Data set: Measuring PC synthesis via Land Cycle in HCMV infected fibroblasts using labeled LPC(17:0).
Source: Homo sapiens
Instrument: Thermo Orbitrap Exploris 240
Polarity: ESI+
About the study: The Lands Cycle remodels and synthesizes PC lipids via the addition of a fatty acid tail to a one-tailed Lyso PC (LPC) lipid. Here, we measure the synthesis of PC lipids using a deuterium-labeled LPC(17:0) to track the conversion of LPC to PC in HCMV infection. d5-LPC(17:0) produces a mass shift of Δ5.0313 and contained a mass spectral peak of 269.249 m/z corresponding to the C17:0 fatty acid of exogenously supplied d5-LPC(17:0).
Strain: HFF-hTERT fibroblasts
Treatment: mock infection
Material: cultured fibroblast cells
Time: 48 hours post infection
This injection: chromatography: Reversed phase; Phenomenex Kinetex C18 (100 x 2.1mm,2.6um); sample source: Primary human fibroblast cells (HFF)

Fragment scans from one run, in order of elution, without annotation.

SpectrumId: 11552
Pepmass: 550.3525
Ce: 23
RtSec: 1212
mz_array: [188.1823, 66.0250, 475.9919]
intensity_array: [1000, 938, 928]

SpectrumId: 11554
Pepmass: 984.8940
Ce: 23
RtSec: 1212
mz_array: [607.3757, 218.0277, 813.7496, 328.3546, 480.8463, 807.9116]
intensity_array: [1000, 944, 936, 925, 909, 893]

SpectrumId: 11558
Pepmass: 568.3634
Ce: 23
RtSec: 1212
mz_array: [483.2724, 252.8105, 450.8361, 166.9641, 115.0741]
intensity_array: [1000, 200, 190, 189, 184]

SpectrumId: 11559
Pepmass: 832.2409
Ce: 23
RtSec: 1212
mz_array: [355.0700, 299.0620, 239.0958, 429.0889, 221.0849, 281.0504, 359.0277, 355.0963, 503.1087, 415.0377, 773.0360, 701.2256, 169.8986]
intensity_array: [1000, 272, 161, 156, 128, 109, 96, 82, 71, 60, 55, 54, 44]

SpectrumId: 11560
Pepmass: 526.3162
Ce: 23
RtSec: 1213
mz_array: [441.2238, 327.2009, 107.9666, 362.2193, 420.2083, 209.1178, 477.8662, 387.1518, 77.0098]
intensity_array: [1000, 255, 217, 103, 95, 87, 86, 85, 82]

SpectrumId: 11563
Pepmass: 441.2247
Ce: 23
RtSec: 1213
mz_array: [441.2244, 441.2974, 441.1909]
intensity_array: [1000, 56, 46]

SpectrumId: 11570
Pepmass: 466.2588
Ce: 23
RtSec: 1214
mz_array: [381.1672, 107.9669, 416.4197, 462.1295, 295.9268, 299.0352, 108.9847, 112.0977, 271.8742, 386.8554, 211.7829]
intensity_array: [1000, 470, 382, 380, 366, 359, 357, 343, 340, 323, 320]

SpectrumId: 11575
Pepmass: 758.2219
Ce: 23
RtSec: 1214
mz_array: [299.0617, 429.0887, 503.1070, 415.0368, 355.0703, 281.0514, 359.0282, 239.0948, 221.0846, 341.0186, 149.0450, 295.1030, 167.0556, 225.0432]
intensity_array: [1000, 637, 634, 424, 413, 358, 311, 205, 167, 113, 106, 86, 82, 70]

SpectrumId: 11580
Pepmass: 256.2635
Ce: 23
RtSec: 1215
mz_array: [256.2632, 256.1862]
intensity_array: [1000, 9]

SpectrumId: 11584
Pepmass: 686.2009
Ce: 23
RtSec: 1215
mz_array: [431.0866, 429.0885, 430.0885, 357.0669, 355.0694, 361.0251, 356.0710, 360.0281, 239.0949, 686.2026, 359.0293, 221.0847, 225.0428, 342.0183]
intensity_array: [1000, 542, 380, 315, 298, 243, 205, 161, 160, 136, 135, 103, 84, 81]

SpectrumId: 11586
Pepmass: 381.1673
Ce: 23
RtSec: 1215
mz_array: [381.1671, 381.2984, 381.3564, 380.3521]
intensity_array: [1000, 66, 20, 18]

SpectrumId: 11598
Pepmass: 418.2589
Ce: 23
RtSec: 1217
mz_array: [86.9405, 136.1440, 264.0805, 283.1879, 114.0456, 286.3325]
intensity_array: [1000, 994, 914, 865, 829, 821]

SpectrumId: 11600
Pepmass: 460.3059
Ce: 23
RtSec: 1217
mz_array: [50.9054, 262.0404, 246.0132, 65.9870, 167.1292, 127.0771, 103.1105]
intensity_array: [1000, 967, 910, 879, 865, 813, 774]

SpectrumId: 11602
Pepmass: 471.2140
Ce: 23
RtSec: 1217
mz_array: [471.2139, 296.1618, 273.7859]
intensity_array: [1000, 22, 21]

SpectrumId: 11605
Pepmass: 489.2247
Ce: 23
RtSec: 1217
mz_array: [489.2243, 433.2495, 377.1885, 418.9946, 402.1447, 353.7219, 464.7241]
intensity_array: [1000, 11, 9, 6, 6, 6, 5]

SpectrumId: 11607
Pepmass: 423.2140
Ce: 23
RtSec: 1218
mz_array: [423.2141, 133.0861, 89.0595, 363.7859, 148.9503]
intensity_array: [1000, 18, 15, 11, 9]

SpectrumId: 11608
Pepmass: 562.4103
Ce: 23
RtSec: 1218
mz_array: [209.0649, 222.7694, 280.1495, 157.9346, 96.9756, 134.9415]
intensity_array: [1000, 957, 953, 926, 808, 784]

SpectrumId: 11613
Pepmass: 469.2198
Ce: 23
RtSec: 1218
mz_array: [469.2193, 303.9706, 51.1976, 76.1883, 96.4999, 80.4654, 80.8381]
intensity_array: [1000, 20, 18, 18, 18, 18, 17]

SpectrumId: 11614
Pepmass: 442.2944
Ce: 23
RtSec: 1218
mz_array: [442.2981, 127.8640, 419.7097, 316.8840, 135.8428, 69.0691]
intensity_array: [1000, 267, 262, 239, 238, 228]

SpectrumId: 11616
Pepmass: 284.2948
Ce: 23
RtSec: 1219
mz_array: [284.2946]
intensity_array: [1000]

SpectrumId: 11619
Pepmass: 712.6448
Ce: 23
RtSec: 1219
mz_array: [391.0655, 141.1823, 347.2034, 360.4319, 191.9257]
intensity_array: [1000, 911, 885, 883, 816]

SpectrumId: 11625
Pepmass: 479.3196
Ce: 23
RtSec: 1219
mz_array: [73.3820, 225.0502, 128.5511, 98.1850, 98.0555, 92.6822, 62.5581, 55.0662, 51.2924, 94.2944]
intensity_array: [1000, 985, 947, 924, 888, 827, 817, 805, 772, 750]

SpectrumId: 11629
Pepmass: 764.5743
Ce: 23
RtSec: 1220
mz_array: [102.1277, 663.4542, 607.3915, 461.8389, 273.9429, 551.3300, 86.0632, 239.1459]
intensity_array: [1000, 252, 125, 39, 36, 34, 34, 30]

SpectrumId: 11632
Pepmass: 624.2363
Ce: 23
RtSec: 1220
mz_array: [295.1035, 118.9221, 581.4604, 294.8339, 79.0222]
intensity_array: [1000, 682, 659, 613, 535]

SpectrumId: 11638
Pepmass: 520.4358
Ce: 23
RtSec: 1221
mz_array: [495.7888, 227.8078, 409.0892, 80.0577, 116.0730]
intensity_array: [1000, 969, 915, 832, 799]

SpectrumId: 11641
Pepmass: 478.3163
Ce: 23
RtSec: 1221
mz_array: [455.4383, 101.0326, 72.0180, 116.0736, 165.8608]
intensity_array: [1000, 979, 890, 880, 855]

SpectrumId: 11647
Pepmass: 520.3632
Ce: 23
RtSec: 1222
mz_array: [172.7957, 494.0508, 60.0550, 212.8438]
intensity_array: [1000, 910, 908, 803]

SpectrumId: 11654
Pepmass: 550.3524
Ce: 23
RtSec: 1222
mz_array: [525.7336, 324.9131, 192.1856, 94.0732, 86.9925]
intensity_array: [1000, 958, 947, 927, 894]

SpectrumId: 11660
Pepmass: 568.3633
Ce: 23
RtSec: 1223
mz_array: [483.2726, 82.0053, 108.0407, 343.0113, 68.9086, 287.2599]
intensity_array: [1000, 257, 250, 241, 199, 198]

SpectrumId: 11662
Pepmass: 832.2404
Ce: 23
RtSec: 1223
mz_array: [355.0698, 299.0625, 415.0369, 281.0517, 429.0880, 221.0846, 239.0954, 359.0299, 503.1062, 99.8868, 341.0166, 435.2234, 354.8628, 436.7767]
intensity_array: [1000, 233, 152, 148, 130, 122, 119, 111, 73, 55, 55, 54, 53, 53]
